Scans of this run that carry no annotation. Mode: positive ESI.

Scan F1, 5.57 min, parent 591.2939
        MZ         RA
=====================
   94.0676         13
  142.0810         10
  142.9367         32
  149.0113         14
  159.0987         15
  167.1591         12
  184.0824         15
  187.1046         10
  187.1536         10
  199.1112         10
  205.1307         10
  211.1444         14
  215.1348         12
  279.0341         10
  284.1746         10
  304.0501         11
  321.1541         12
  326.1967         10
  331.1013         13
  357.1869         13
  376.2260         12
  415.3537         13
  415.3821         11
  472.3472         10
  478.1063         12
  481.2714         11
  500.0993         11
  505.3541         13
  513.3667         12
  517.0033         10
  542.1060         11
  553.2942         11
  571.2620         10
  576.8153         17
  582.3331         12
  591.2907        100

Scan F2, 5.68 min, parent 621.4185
        MZ         RA
=====================
  113.0742         60
  122.0694         50
  132.0796         46
  200.1337         53
  204.0191         50
  212.0235         46
  219.0361         67
  261.1632         54
  270.0559         47
  270.1604         46
  277.1249         47
  277.1646         70
  299.1723         64
  301.1595         48
  337.9110         44
  346.8340         53
  349.2185         54
  354.1729         50
  370.8820         44
  371.4527         52
  373.1518         58
  385.2559         44
  385.9742         60
  423.6883         64
  431.0943         54
  435.2018         62
  442.3344         45
  463.2072         44
  475.1425         56
  535.1952         50
  539.2082         55
  542.2590         44
  542.3192         50
  607.3423         46
  608.3486         60
  621.4213        100

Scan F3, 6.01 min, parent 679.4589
        MZ         RA
=====================
   67.0494         11
  110.0759          9
  129.1015         10
  143.1161          9
  149.1352         10
  181.0422          9
  203.0748          9
  207.1344         11
  215.1408         10
  245.1332         10
  253.1022          9
  264.1143         12
  284.1246         10
  296.1954          8
  314.0798         13
  333.2029          9
  343.2194         10
  353.1783          8
  357.2624         15
  382.1993         10
  448.2955         11
  456.7740         10
  456.9626         10
  466.9628         11
  482.3977         12
  500.8113         10
  518.0937         10
  521.2023         10
  522.2784         10
  545.0449          9
  549.2855         10
  560.2673          9
  574.0073         10
  574.0455          9
  677.3011          9
  679.4626        100

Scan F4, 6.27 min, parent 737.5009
        MZ         RA
=====================
   86.0944         10
  117.0933          9
  125.1033         10
  133.9962         10
  171.1143          8
  175.1291         11
  184.0742         10
  199.1728          8
  207.1197         13
  233.1390          9
  261.1179          8
  284.1961         11
  287.1477         11
  319.3041          9
  356.1354          9
  371.2147         10
  377.1671         11
  383.1397         10
  395.1307          8
  400.9924          9
  411.3161         10
  437.2855         13
  460.2635         11
  481.2100          8
  484.3285         11
  506.2344          8
  515.7648         10
  536.2021         10
  559.2245         10
  579.0131          8
  582.3710         10
  616.2178          9
  621.2415          9
  675.3612          9
  733.4626          8
  737.5003        100

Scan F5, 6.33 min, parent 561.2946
        MZ         RA
=====================
  103.8631         13
  104.1092         31
  110.0672         14
  145.0651         13
  171.1193         12
  187.1423         13
  229.7847         13
  230.1525         13
  234.9602         13
  242.0300         13
  242.2063         12
  245.0919         12
  299.2532         19
  313.6632         14
  317.1122         15
  334.1967         12
  337.0993         12
  339.2524         13
  351.2487         11
  369.2672         11
  375.1617         15
  393.1568         12
  408.3134         11
  441.1208         14
  441.1675         14
  448.0877         12
  467.2017         13
  481.2397         14
  501.2055         13
  505.2302        100
  505.3000         14
  506.2397         25
  507.2404         14
  524.3133         11
  532.2499         15
  542.3593         11

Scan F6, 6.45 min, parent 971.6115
        MZ         RA
=====================
   86.0978         16
  104.1108         11
  119.0659         11
  131.0853         14
  171.1613         12
  184.0714         22
  185.1628          9
  211.1386         12
  240.2001         14
  284.2919         13
  311.1588         13
  312.2679         11
  337.2745         18
  339.2496          9
  343.1638          9
  361.9287         11
  382.2650          9
  383.0622          8
  387.0956         12
  445.1314          8
  494.3235        100
  495.0356          9
  495.3250         26
  496.3368         12
  498.2207         11
  498.3094          9
  500.3616          9
  501.2558         12
  517.3112         10
  522.2683         11
  554.2532         11
  562.7043         10
  614.2609          9
  643.3143         10
  956.4428         11
  968.5797          9

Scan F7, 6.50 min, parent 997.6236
        MZ         RA
=====================
  104.1063         10
  184.0731         68
  464.3218          5
  480.3484          5
  482.3236         32
  483.3222         12
  487.3143          4
  520.3390        100
  520.4122          5
  521.3414         23
  522.3461         12
  542.3235          8

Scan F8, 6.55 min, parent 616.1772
        MZ         RA
=====================
  122.0561          6
  150.8734          6
  153.0740          6
  166.0891          7
  167.0820          5
  184.0703          5
  185.0790          6
  227.1733          6
  240.0985          5
  282.2744          5
  311.2570          7
  313.2735          5
  337.2827          6
  386.8962          6
  389.1163          5
  422.9029          5
  497.1830         12
  498.1763          6
  499.2861          5
  511.2835          5
  513.1731          5
  528.3145          6
  530.0797          5
  532.2939          6
  555.1688          9
  557.1646         54
  558.1660         25
  561.7004          5
  571.1766          6
  598.2075          6
  601.6791          5
  602.2595          6
  614.1130          6
  614.1802         21
  614.3890          6
  616.1766        100

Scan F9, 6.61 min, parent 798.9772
        MZ         RA
=====================
   63.0495         12
  104.1056         74
  184.0714         25
  242.1478         14
  246.9692         14
  299.1373         11
  300.1490         14
  323.6880         12
  428.1345         14
  455.2829         11
  477.3192         12
  483.2424         24
  502.3224         17
  508.7463         12
  509.7781         16
  517.2060         11
  519.7770         11
  520.3416         77
  520.4067         21
  521.3449         45
  527.3228         13
  539.8305         11
  542.3162        100
  543.3303         24
  544.3392         26
  566.3301         22
  568.3193         16
  578.3098         12
  578.4150         11
  633.3742         14
  775.1581         13
  795.3728         12
  795.5386         22
  796.5531         16
  797.0219         15
  798.9753         11

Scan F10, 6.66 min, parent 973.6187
        MZ         RA
=====================
  104.1082         18
  131.0827         11
  140.0737         18
  179.0650         13
  183.1499         11
  184.0760         22
  216.0887         15
  296.2012         12
  337.1613         11
  367.1501         11
  387.2080         15
  454.2835         18
  456.2881         10
  468.3323         15
  496.3409         14
  502.3186         17
  503.2056         14
  518.2321         14
  518.3212         27
  518.8296         15
  519.3226         15
  520.3379        100
  520.4790         12
  521.2366         10
  521.3378         48
  523.3991         13
  542.3036         17
  544.3165         13
  549.3068         10
  568.3660         11
  569.1909         15
  582.3171         10
  666.1497         15
  691.1348         10
  698.3181         13
  734.0051         10

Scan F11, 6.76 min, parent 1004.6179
        MZ         RA
=====================
  104.1049          5
  184.0724         28
  478.3310          5
  496.3390        100
  497.3419         22
  498.3409          5
  546.3519          7
  547.3559          8
  553.2503          7

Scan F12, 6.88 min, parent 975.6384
        MZ         RA
=====================
  104.1080          5
  184.0708          8
  496.3390        100
  497.3438         23
  518.3173         11
  519.3230          5

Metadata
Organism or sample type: Mus musculus
MS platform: maXis
This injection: method: extraction ethanol-water (9:1); C18 positive ESI; extract: ethanol-water (9:1); sex: female; health: healthy; genotype: germ free
Study: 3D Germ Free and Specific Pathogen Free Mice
